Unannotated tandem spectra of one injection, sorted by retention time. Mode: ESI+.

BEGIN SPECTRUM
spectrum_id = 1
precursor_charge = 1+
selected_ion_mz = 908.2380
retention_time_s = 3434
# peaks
149.0450; 14
184.0743; 5
223.0638; 16
225.0431; 11
266.9997; 8
281.0520; 24
285.0100; 39
299.0623; 33
305.9806; 18
341.0182; 26
355.0700; 100
359.0290; 35
429.0905; 10
END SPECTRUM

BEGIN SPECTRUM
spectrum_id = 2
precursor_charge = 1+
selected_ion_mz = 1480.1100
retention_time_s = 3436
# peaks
573.7291; 6
697.6566; 7
718.6913; 57
719.7399; 83
720.7089; 35
732.6703; 32
733.7046; 9
734.7759; 14
746.5402; 24
748.5999; 32
756.7062; 19
760.6992; 69
761.7043; 100
762.6788; 49
764.5919; 9
774.7689; 11
775.7500; 16
776.7031; 13
902.9139; 7
944.8374; 9
945.7771; 6
1421.2408; 11
END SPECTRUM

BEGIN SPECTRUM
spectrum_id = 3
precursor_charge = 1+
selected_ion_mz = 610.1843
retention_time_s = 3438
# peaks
149.0450; 17
167.0556; 3
221.0846; 29
239.0952; 14
266.9993; 5
281.0517; 15
283.2636; 3
285.0100; 30
299.0622; 20
344.9768; 5
355.0703; 100
400.9854; 12
415.0373; 10
418.9961; 6
END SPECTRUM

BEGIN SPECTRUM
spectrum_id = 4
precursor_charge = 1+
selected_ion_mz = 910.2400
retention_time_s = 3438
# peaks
149.0452; 25
223.0633; 14
225.0444; 14
281.0523; 29
283.0198; 24
285.0098; 41
286.0101; 19
299.0610; 29
300.0654; 8
305.9809; 10
334.3767; 7
341.0180; 26
342.0183; 10
343.0169; 14
355.0696; 100
356.0706; 45
357.0674; 50
359.0275; 50
360.0286; 20
361.0262; 26
431.0888; 8
604.9990; 7
END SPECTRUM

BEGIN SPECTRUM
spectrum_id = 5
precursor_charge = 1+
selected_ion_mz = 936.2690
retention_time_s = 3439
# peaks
281.1355; 47
324.2053; 22
341.0833; 56
355.2168; 44
371.1550; 73
429.2369; 97
445.1383; 100
465.4364; 28
502.9905; 25
519.3224; 23
593.4140; 26
637.3293; 26
639.2261; 34
839.9087; 22
854.8643; 23
872.8158; 45
875.6940; 31
876.8353; 63
893.2057; 22
901.1022; 26
917.9646; 78
918.8473; 51
END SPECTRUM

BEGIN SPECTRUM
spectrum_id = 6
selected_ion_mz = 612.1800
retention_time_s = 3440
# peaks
149.0451; 13
221.0846; 25
222.0849; 6
223.0813; 9
239.0954; 10
241.0921; 6
281.0517; 10
282.0524; 4
283.0483; 8
285.0099; 12
286.0108; 5
287.0071; 8
299.0622; 11
300.0631; 5
301.0594; 9
355.0704; 60
356.0711; 39
357.0682; 100
402.9833; 9
417.0354; 11
420.9938; 5
491.0539; 5
END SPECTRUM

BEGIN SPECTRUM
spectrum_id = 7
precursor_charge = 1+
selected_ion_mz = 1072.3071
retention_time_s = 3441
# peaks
267.0472; 5
281.0311; 14
282.0875; 4
341.0452; 11
342.0933; 5
355.1139; 27
356.1203; 20
371.1057; 8
372.1795; 7
429.0894; 19
430.1782; 16
445.0821; 9
446.1551; 4
503.0539; 12
504.1266; 15
520.3304; 4
576.9249; 3
578.0059; 4
1022.4236; 10
1037.4330; 16
1038.3672; 100
END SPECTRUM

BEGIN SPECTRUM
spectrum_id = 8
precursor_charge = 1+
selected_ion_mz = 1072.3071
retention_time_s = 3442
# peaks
267.0272; 7
280.9806; 15
340.9684; 13
355.0332; 45
371.0704; 12
429.0598; 34
445.1676; 10
503.1111; 32
519.2209; 4
577.1123; 8
1021.1782; 4
1035.9425; 6
1037.1787; 100
END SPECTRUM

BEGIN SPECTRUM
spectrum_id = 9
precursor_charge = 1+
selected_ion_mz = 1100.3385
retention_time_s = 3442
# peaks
250.8362; 8
267.0407; 18
281.0973; 32
282.0385; 10
324.9663; 8
341.0370; 25
355.0371; 100
356.0494; 65
371.1892; 18
372.1600; 14
429.1376; 51
430.1160; 49
445.1443; 15
446.1904; 23
498.4339; 8
503.1567; 50
504.2953; 31
519.0095; 8
578.1398; 14
1022.1777; 8
1037.3387; 11
1038.3386; 44
END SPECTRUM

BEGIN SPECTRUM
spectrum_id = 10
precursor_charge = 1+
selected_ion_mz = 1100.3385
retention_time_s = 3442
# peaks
248.9513; 4
250.9530; 4
265.0439; 3
267.0225; 9
280.9946; 30
324.9056; 8
340.9936; 23
355.0004; 100
371.0591; 31
415.0977; 5
429.0293; 60
445.1692; 26
498.3781; 4
503.1082; 49
519.1300; 8
577.1631; 8
1037.0170; 37
1037.7299; 3
END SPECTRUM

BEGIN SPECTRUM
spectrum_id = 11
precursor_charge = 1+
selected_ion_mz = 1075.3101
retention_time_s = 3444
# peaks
266.8762; 4
281.0383; 8
341.0068; 4
355.1294; 14
356.0500; 10
357.1466; 14
358.1640; 9
371.2955; 4
429.3023; 6
430.1996; 8
431.0297; 6
432.1130; 7
445.1252; 5
447.1288; 5
503.1047; 6
504.1584; 7
505.1835; 8
506.1548; 4
579.2729; 5
1040.1134; 100
END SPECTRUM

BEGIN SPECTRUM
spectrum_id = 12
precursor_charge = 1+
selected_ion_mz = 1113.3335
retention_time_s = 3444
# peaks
283.1848; 25
341.1475; 12
458.5405; 5
507.3122; 10
594.2556; 6
655.6504; 13
706.9921; 9
725.1361; 12
837.3069; 25
891.0532; 14
1042.0193; 26
1052.6948; 23
1056.8627; 11
1095.9364; 100
END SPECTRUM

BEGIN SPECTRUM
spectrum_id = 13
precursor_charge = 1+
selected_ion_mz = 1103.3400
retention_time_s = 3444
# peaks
267.0716; 27
281.0790; 54
282.0867; 25
282.9736; 20
327.0382; 30
341.0163; 43
342.0360; 33
355.0474; 100
356.1086; 56
357.1445; 48
371.1846; 23
372.1097; 27
374.2075; 23
429.0546; 51
430.1423; 74
431.2715; 19
432.1021; 34
447.1525; 20
504.1800; 26
505.1970; 44
506.2373; 24
1040.3521; 85
END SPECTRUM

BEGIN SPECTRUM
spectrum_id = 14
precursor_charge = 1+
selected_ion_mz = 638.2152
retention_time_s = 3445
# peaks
281.2461; 7
283.3264; 24
305.3600; 14
310.3727; 29
311.3333; 19
341.2742; 5
355.1777; 39
415.0884; 7
416.1186; 5
429.2162; 47
503.1191; 8
517.7380; 7
519.1362; 100
547.5400; 6
561.0211; 24
575.6194; 9
581.3360; 72
582.3615; 43
593.3404; 14
619.6501; 26
620.5753; 34
621.3925; 54
END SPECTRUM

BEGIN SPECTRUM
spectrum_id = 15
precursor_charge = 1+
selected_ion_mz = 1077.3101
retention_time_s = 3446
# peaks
283.0985; 4
343.0662; 4
355.0270; 13
356.1320; 11
357.0408; 12
358.1406; 10
359.1588; 3
373.2507; 4
430.2159; 5
431.1553; 9
432.1689; 4
433.1325; 4
445.2432; 3
446.1596; 4
447.2187; 3
448.3014; 4
504.0644; 4
505.1845; 7
506.1214; 7
1026.4290; 3
1042.1409; 100
1042.8369; 5
END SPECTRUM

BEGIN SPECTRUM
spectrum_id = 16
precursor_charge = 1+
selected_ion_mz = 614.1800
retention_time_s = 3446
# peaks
221.0964; 3
223.0911; 5
283.0727; 6
355.1063; 19
356.1234; 22
357.0950; 100
358.0962; 47
359.0580; 64
373.1964; 6
375.1116; 3
581.1369; 10
597.2908; 5
END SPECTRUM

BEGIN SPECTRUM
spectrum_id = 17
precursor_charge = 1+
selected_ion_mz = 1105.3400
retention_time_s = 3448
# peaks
283.1042; 43
341.0674; 20
343.0723; 38
354.9741; 47
356.1906; 46
357.1505; 59
358.1451; 50
359.0270; 34
370.9554; 36
372.1082; 25
429.1179; 29
430.1575; 42
431.0286; 62
447.2427; 33
503.2512; 26
505.1170; 35
506.3030; 35
521.2890; 23
579.2402; 20
1026.1340; 21
1041.5760; 42
1042.3636; 100
END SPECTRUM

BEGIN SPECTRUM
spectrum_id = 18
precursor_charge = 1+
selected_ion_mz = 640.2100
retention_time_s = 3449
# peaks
184.9359; 17
255.2102; 18
283.2132; 100
311.3052; 76
326.3849; 21
328.3706; 18
354.2644; 19
357.1039; 17
373.2798; 37
393.4384; 25
400.4554; 21
430.1957; 25
520.0680; 24
521.1544; 25
559.1215; 19
565.6100; 17
577.7975; 23
579.7487; 56
594.5159; 46
595.1733; 44
622.0188; 85
622.9623; 65
END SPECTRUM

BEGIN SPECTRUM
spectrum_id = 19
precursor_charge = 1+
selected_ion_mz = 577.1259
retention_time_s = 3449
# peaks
177.0582; 4
221.0004; 78
239.1414; 10
247.2516; 3
264.2422; 15
265.2888; 31
267.1524; 4
281.0867; 32
282.1385; 4
295.0477; 8
341.1604; 4
354.9982; 100
355.7002; 9
415.0339; 58
489.0214; 39
503.4188; 3
532.4343; 8
546.6686; 3
558.5568; 25
559.5266; 25
560.4706; 4
END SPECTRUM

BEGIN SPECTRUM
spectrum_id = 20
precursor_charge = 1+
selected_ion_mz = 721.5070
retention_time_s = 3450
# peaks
125.0005; 6
184.0732; 100
185.0767; 34
186.0777; 32
187.0811; 7
495.2641; 3
END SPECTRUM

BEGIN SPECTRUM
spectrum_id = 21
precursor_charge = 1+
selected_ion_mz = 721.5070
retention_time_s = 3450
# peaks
183.9753; 100
185.0066; 34
185.9857; 29
187.0709; 3
364.2896; 7
480.3610; 8
481.3378; 3
553.6241; 4
581.5146; 8
598.5411; 7
607.4716; 6
641.7131; 4
659.6598; 5
662.6158; 4
663.5723; 47
677.4391; 13
679.5750; 4
704.4495; 12
705.4766; 8
END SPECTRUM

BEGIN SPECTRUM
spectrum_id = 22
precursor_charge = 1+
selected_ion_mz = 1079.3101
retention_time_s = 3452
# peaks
1044.2959; 1
1079.3214; 100
END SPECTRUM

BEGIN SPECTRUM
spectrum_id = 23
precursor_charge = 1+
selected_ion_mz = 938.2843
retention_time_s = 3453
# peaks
281.0379; 31
325.0381; 7
341.1142; 19
355.1410; 90
371.1564; 22
429.1132; 100
429.9225; 14
445.0449; 26
503.0984; 14
519.1794; 19
577.1484; 9
612.7239; 10
624.5325; 7
667.3883; 9
680.5897; 8
775.5916; 7
779.6777; 6
815.5343; 7
878.7336; 6
889.2460; 84
903.1614; 62
921.1608; 6
END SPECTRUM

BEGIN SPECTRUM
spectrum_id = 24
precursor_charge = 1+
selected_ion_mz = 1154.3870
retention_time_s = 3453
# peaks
498.5174; 10
623.4586; 82
641.1172; 12
649.4576; 17
677.3467; 18
725.2709; 10
729.7917; 31
741.7874; 29
756.0236; 39
840.0222; 19
931.8733; 16
997.6851; 35
1019.1442; 51
1035.0038; 43
1054.3239; 18
1062.5753; 30
1080.3950; 46
1096.4783; 36
1118.2194; 20
1118.8771; 11
1136.4086; 20
1137.3171; 100
END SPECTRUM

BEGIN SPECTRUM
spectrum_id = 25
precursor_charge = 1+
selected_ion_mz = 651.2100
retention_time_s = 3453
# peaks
140.9568; 27
159.1892; 13
165.0109; 15
169.1862; 12
171.0717; 20
184.0171; 22
248.1370; 24
265.2014; 12
267.2114; 26
341.3831; 72
367.3282; 15
377.4294; 22
571.6274; 14
587.4393; 17
588.5583; 22
591.5233; 14
594.4513; 16
606.6216; 27
615.4651; 20
632.7986; 45
633.6040; 100
634.5146; 41
END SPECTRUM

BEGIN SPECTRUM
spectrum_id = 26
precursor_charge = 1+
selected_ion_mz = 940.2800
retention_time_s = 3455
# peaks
299.1180; 10
341.1050; 14
355.0587; 75
356.2898; 14
357.1238; 10
373.1507; 12
429.1995; 39
430.2855; 69
431.1969; 51
445.2553; 31
446.1795; 17
447.2647; 19
504.3145; 12
505.2732; 24
519.3859; 16
579.0241; 10
653.2173; 20
683.2771; 13
891.0292; 43
892.5359; 12
905.4014; 100
922.6868; 19
END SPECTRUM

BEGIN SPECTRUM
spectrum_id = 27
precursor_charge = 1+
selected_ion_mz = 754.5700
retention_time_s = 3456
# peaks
361.2794; 15
362.2797; 24
363.2555; 16
364.2480; 9
365.2545; 11
366.2492; 6
389.3370; 3
390.2925; 6
391.3412; 5
392.2989; 63
393.2790; 98
394.2806; 56
613.5760; 100
695.5404; 8
736.5811; 32
END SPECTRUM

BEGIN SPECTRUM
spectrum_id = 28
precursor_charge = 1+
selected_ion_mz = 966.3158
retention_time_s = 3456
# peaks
250.9687; 4
267.0587; 7
281.0292; 9
341.0653; 25
355.0157; 51
355.7920; 3
371.1024; 16
429.0525; 100
445.1379; 11
503.1198; 8
577.2657; 4
651.0154; 7
888.4191; 4
889.2903; 26
903.3457; 18
END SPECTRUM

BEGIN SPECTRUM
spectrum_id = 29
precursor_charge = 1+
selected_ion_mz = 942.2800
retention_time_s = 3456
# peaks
268.0370; 4
281.9898; 5
342.1558; 6
355.3152; 6
356.1169; 14
357.2100; 18
358.1335; 6
372.3385; 5
373.1104; 8
429.1920; 9
431.1108; 9
433.1195; 14
448.1268; 5
505.2810; 7
653.4248; 6
655.1698; 6
882.6709; 5
883.9480; 6
891.5280; 10
893.1488; 100
907.3531; 24
923.9019; 6
END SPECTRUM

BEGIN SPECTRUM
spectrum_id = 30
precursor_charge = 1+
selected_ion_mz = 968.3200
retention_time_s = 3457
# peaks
267.0361; 18
281.1371; 14
282.0931; 15
341.1320; 45
342.2040; 17
355.0979; 87
356.2151; 57
357.1439; 24
371.3078; 24
429.0847; 100
430.1768; 88
431.1810; 88
445.1022; 18
447.2450; 26
504.2041; 14
505.2149; 26
519.2013; 11
579.2550; 11
748.5070; 11
890.5492; 27
891.3359; 52
905.4034; 38
END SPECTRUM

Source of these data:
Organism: Mus musculus
Instrument: LTQ Orbitrap Velos
Time: 4 days
Method: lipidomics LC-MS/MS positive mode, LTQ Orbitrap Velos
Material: lung
Dataset: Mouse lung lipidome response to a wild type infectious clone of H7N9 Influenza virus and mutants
